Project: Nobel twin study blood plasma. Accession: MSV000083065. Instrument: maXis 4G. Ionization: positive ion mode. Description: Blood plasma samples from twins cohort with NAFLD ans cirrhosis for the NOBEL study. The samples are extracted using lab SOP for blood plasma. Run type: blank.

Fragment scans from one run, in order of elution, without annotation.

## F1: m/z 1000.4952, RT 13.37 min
**++++ (> 70 %)** 832.589
**+++ (30–70 %)** 833.586, 649.517, 146.982
**++ (10–30 %)** 835.599, 834.617, 834.565, 773.517, 650.532, 627.548

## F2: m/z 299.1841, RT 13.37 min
**++++ (> 70 %)** 299.188
**++ (10–30 %)** 256.261
**+ (≤ 10 %)** 297.183, 283.280, 282.279, 259.898, 253.179, 238.080, 147.080, 143.148

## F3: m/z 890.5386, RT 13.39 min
**++++ (> 70 %)** 890.534, 832.588, 649.522
**+++ (30–70 %)** 305.985, 184.076, 146.984
**++ (10–30 %)** 833.575, 651.518, 627.541, 372.039

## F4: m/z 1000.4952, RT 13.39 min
**++++ (> 70 %)** 832.578
**+++ (30–70 %)** 833.579, 649.516, 146.982
**++ (10–30 %)** 834.596, 773.512, 650.525, 341.307, 203.177, 86.098

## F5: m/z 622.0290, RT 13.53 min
**++++ (> 70 %)** 622.029
**++ (10–30 %)** 540.007
**+ (≤ 10 %)** 620.320, 619.574, 579.468, 558.029, 311.956, 282.293, 269.935, 204.978

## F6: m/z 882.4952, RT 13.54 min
**++++ (> 70 %)** 305.982
**+++ (30–70 %)** 882.494, 184.074
**++ (10–30 %)** 880.546, 146.983
**+ (≤ 10 %)** 880.480, 707.498, 363.226, 246.905, 104.106

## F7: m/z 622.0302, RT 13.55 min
**++++ (> 70 %)** 622.033
**++ (10–30 %)** 264.274
**+ (≤ 10 %)** 558.012, 540.015, 477.997, 413.984, 331.959, 288.933, 212.918, 185.947

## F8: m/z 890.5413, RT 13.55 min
**++++ (> 70 %)** 890.547, 649.508, 184.075, 146.983
**+++ (30–70 %)** 832.580, 305.984, 283.998, 86.099
**++ (10–30 %)** 774.514, 650.516

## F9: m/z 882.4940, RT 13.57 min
**++++ (> 70 %)** 882.492, 305.982
**+++ (30–70 %)** 184.074
**++ (10–30 %)** 306.980, 146.983, 104.108
**+ (≤ 10 %)** 880.458, 825.707, 337.278, 293.978

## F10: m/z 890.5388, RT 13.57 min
**++++ (> 70 %)** 890.531, 649.521, 305.979
**+++ (30–70 %)** 832.571, 773.505, 650.533, 627.538, 506.365, 184.072, 146.984

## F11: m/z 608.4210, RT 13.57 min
**++++ (> 70 %)** 608.421
**++ (10–30 %)** 605.535, 269.871, 125.140, 115.076
**+ (≤ 10 %)** 565.503, 501.374, 444.379, 277.047, 148.960

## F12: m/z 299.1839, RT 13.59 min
**++++ (> 70 %)** 299.183
**++ (10–30 %)** 253.179, 239.089, 166.071, 154.030
**+ (≤ 10 %)** 276.860, 252.051, 202.097, 158.968, 132.872

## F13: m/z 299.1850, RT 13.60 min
**++++ (> 70 %)** 299.184
**++ (10–30 %)** 259.879, 237.077, 219.117, 215.889, 209.082, 162.905, 157.066, 148.086
**+ (≤ 10 %)** 254.856

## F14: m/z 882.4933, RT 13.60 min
**++++ (> 70 %)** 305.981
**+++ (30–70 %)** 882.494
**++ (10–30 %)** 878.704, 306.983, 246.912, 184.074
**+ (≤ 10 %)** 880.485, 767.588, 307.982, 289.985

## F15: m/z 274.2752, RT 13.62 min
**++++ (> 70 %)** 274.276
**++ (10–30 %)** 256.271
**+ (≤ 10 %)** 257.268, 255.217, 232.045, 212.241, 201.041, 174.990, 107.967, 106.086

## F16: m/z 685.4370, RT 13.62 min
**++++ (> 70 %)** 685.434
**+ (≤ 10 %)** 683.626, 369.356, 327.082, 235.135, 215.909, 136.115, 133.104, 133.048, 109.105

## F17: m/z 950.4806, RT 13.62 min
**++++ (> 70 %)** 783.570, 782.572, 146.982
**+++ (30–70 %)** 784.585, 723.488, 599.513, 577.521, 86.097
**++ (10–30 %)** 649.517, 305.981

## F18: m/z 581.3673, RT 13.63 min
**++++ (> 70 %)** 581.370
**++ (10–30 %)** 579.289
**+ (≤ 10 %)** 579.346, 349.241, 307.278, 303.153, 251.122, 246.003, 200.040, 190.910

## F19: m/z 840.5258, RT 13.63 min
**++++ (> 70 %)** 184.074
**++ (10–30 %)** 840.535, 837.609, 836.618, 146.982, 86.096
**+ (≤ 10 %)** 838.635, 782.556, 600.499, 185.075

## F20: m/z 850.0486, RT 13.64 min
**++++ (> 70 %)** 808.008, 184.072
**+++ (30–70 %)** 782.574
**++ (10–30 %)** 847.637, 809.012, 675.980, 600.483, 504.350, 419.249, 86.097

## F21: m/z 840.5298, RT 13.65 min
**++++ (> 70 %)** 184.074
**+++ (30–70 %)** 840.523
**++ (10–30 %)** 838.627, 837.613, 836.609, 782.559, 599.502, 577.521, 146.985, 125.001

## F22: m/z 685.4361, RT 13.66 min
**++++ (> 70 %)** 685.435
**++ (10–30 %)** 563.393, 377.358, 369.356, 313.292, 235.222, 193.119, 189.168
**+ (≤ 10 %)** 683.706, 359.033

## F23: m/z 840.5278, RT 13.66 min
**++++ (> 70 %)** 184.075
**+++ (30–70 %)** 840.532, 836.619
**++ (10–30 %)** 837.614, 782.558, 599.495, 506.365, 185.076, 146.983
**+ (≤ 10 %)** 783.566

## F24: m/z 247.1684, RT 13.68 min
**++++ (> 70 %)** 124.088
**++ (10–30 %)** 247.169, 148.089
**+ (≤ 10 %)** 240.867, 189.111, 163.976, 134.963, 125.093, 94.065, 80.950

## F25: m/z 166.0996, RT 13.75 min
**++++ (> 70 %)** 124.087
**++ (10–30 %)** 151.011, 149.078
**+ (≤ 10 %)** 150.093, 150.067, 148.087, 126.074, 123.090, 107.087, 88.910

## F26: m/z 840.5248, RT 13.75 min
**++++ (> 70 %)** 184.075
**++ (10–30 %)** 840.519, 837.614, 836.609, 782.563, 599.506, 86.097
**+ (≤ 10 %)** 783.563, 185.074, 146.982

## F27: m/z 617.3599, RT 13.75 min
**++++ (> 70 %)** 615.583
**+++ (30–70 %)** 353.121, 259.170, 229.921, 219.172, 203.142
**++ (10–30 %)** 615.323, 381.078, 320.103, 311.950

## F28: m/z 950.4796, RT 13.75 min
**++++ (> 70 %)** 782.572, 163.112
**+++ (30–70 %)** 731.423, 563.227, 146.982
**++ (10–30 %)** 783.565, 729.296, 723.496, 619.300, 184.075

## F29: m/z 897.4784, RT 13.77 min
**++++ (> 70 %)** 563.230
**+++ (30–70 %)** 893.541, 833.586, 676.346, 675.350, 619.290, 564.233, 184.074, 163.114, 146.984

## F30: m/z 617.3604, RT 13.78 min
**++++ (> 70 %)** 617.359
**+++ (30–70 %)** 615.582, 259.168
**++ (10–30 %)** 602.600, 590.338, 589.818, 336.126, 262.255, 219.176, 167.939

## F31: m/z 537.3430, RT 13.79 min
**++++ (> 70 %)** 537.343
**+++ (30–70 %)** 489.803, 282.281
**++ (10–30 %)** 527.299, 507.807, 311.292, 307.110, 283.030, 280.269, 125.073

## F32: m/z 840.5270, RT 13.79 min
**++++ (> 70 %)** 184.075
**+++ (30–70 %)** 840.524
**++ (10–30 %)** 837.611, 836.607, 783.568, 782.565, 723.492, 185.077, 146.982
**+ (≤ 10 %)** 163.114

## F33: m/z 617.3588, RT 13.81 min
**++++ (> 70 %)** 615.591
**+++ (30–70 %)** 614.558, 614.372, 436.189, 331.939, 259.170
**++ (10–30 %)** 591.051, 449.193, 272.943, 136.972

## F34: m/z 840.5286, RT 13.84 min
**++++ (> 70 %)** 184.074
**+++ (30–70 %)** 840.531, 836.613, 146.983
**++ (10–30 %)** 837.624, 783.567, 782.563, 723.497, 599.502, 577.516

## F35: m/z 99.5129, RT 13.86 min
**++++ (> 70 %)** 97.010
**+++ (30–70 %)** 98.008, 78.999
**++ (10–30 %)** 88.995, 88.034, 88.005

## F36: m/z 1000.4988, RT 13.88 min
**++++ (> 70 %)** 832.581
**+++ (30–70 %)** 833.585, 773.506, 649.514
**++ (10–30 %)** 834.584, 650.516, 627.534, 355.074, 146.984, 86.097

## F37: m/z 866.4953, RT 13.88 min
**++++ (> 70 %)** 305.983, 184.075
**+++ (30–70 %)** 863.513, 577.517
**++ (10–30 %)** 864.524, 862.501, 782.562, 275.998, 268.006, 146.981

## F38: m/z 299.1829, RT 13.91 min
**++++ (> 70 %)** 299.184
**+ (≤ 10 %)** 297.261, 297.240, 283.163, 255.109, 225.233, 216.925, 199.096, 179.101, 155.094

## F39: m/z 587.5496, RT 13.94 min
**++++ (> 70 %)** 587.552, 585.457
**+ (≤ 10 %)** 584.297, 567.318, 483.678, 419.225, 406.777, 313.167, 217.057, 90.977

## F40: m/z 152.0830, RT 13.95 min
**++++ (> 70 %)** 152.084
**++ (10–30 %)** 136.093, 135.931, 130.950, 128.963, 118.966, 112.090, 111.069, 110.072, 101.070

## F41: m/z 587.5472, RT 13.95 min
**++++ (> 70 %)** 587.551, 585.451
**+ (≤ 10 %)** 585.375, 584.189, 492.902, 412.122, 211.091, 155.103, 155.034, 80.947

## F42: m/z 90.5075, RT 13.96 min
**++++ (> 70 %)** 88.006
**++ (10–30 %)** 84.949
**+ (≤ 10 %)** 89.003

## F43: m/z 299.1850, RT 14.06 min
**++++ (> 70 %)** 299.185
**+ (≤ 10 %)** 285.140, 280.242, 272.156, 233.951, 201.095, 168.220, 139.083, 132.086, 107.968

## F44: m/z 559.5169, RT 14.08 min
**++++ (> 70 %)** 559.516
**++ (10–30 %)** 419.215, 305.145, 223.888, 198.858
**+ (≤ 10 %)** 441.239, 423.776, 272.974, 256.945, 138.904

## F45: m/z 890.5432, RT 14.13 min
**++++ (> 70 %)** 890.539, 649.512
**+++ (30–70 %)** 832.585, 773.511, 650.520, 146.981
**++ (10–30 %)** 651.550, 305.984, 184.075, 86.100

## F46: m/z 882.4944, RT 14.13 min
**++++ (> 70 %)** 305.985
**+++ (30–70 %)** 882.489
**++ (10–30 %)** 880.511, 246.905, 184.072
**+ (≤ 10 %)** 307.987, 306.982, 303.980, 283.995, 274.189

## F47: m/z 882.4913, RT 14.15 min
**++++ (> 70 %)** 882.490, 305.983
**++ (10–30 %)** 880.516, 766.576, 306.983, 184.076, 146.982
**+ (≤ 10 %)** 880.550, 878.689, 782.555

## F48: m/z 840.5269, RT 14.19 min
**++++ (> 70 %)** 184.074
**+++ (30–70 %)** 840.530, 782.570, 723.499, 599.500, 146.983
**++ (10–30 %)** 783.576, 600.501, 577.522, 125.001

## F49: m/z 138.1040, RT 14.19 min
**++++ (> 70 %)** 138.106
**++ (10–30 %)** 96.057, 95.061, 80.948
**+ (≤ 10 %)** 98.059

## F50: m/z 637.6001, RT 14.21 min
**++++ (> 70 %)** 101.072
**++ (10–30 %)** 537.522, 282.287, 102.070
**+ (≤ 10 %)** 634.626, 402.170, 285.121, 153.004, 117.094, 80.950

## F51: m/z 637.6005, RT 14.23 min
**++++ (> 70 %)** 101.072
**+++ (30–70 %)** 282.277
**++ (10–30 %)** 634.633, 612.994, 537.541, 283.281, 254.136
**+ (≤ 10 %)** 616.987, 211.007, 99.096

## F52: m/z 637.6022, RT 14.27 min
**++++ (> 70 %)** 101.073
**++ (10–30 %)** 587.597, 537.543, 275.109, 102.075
**+ (≤ 10 %)** 538.533, 399.198, 388.185, 282.275, 89.065

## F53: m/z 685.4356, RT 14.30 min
**++++ (> 70 %)** 685.436
**++ (10–30 %)** 683.364, 682.729, 197.061
**+ (≤ 10 %)** 334.162, 333.091, 317.200, 232.089, 208.913, 149.043

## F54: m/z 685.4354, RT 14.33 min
**++++ (> 70 %)** 685.436
**+ (≤ 10 %)** 683.636, 683.344, 664.466, 557.296, 496.276, 439.204, 321.022, 282.809, 184.074

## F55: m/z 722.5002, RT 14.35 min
**++++ (> 70 %)** 685.437
**+++ (30–70 %)** 686.444
**++ (10–30 %)** 495.270
**+ (≤ 10 %)** 664.462, 663.454, 551.329, 439.203, 383.140, 327.076

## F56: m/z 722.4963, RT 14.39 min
**++++ (> 70 %)** 685.437
**+++ (30–70 %)** 686.440
**++ (10–30 %)** 663.453
**+ (≤ 10 %)** 664.459, 551.331, 495.267, 439.202, 383.140

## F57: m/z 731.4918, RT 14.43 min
**++++ (> 70 %)** 687.445, 686.441
**+++ (30–70 %)** 184.075
**++ (10–30 %)** 688.448
**+ (≤ 10 %)** 685.456

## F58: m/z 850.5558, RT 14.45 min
**++++ (> 70 %)** 782.569
**+++ (30–70 %)** 850.546, 599.505, 189.112, 146.983
**++ (10–30 %)** 807.991, 783.578, 600.513, 577.521, 190.111

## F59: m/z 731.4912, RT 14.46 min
**++++ (> 70 %)** 184.075
**+++ (30–70 %)** 687.445, 686.438
**++ (10–30 %)** 688.447, 125.000
**+ (≤ 10 %)** 685.436, 185.079

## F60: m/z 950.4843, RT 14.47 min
**++++ (> 70 %)** 782.572
**+++ (30–70 %)** 783.573, 146.981
**++ (10–30 %)** 833.603, 832.583, 784.573, 723.504, 685.424, 599.503
**+ (≤ 10 %)** 577.526
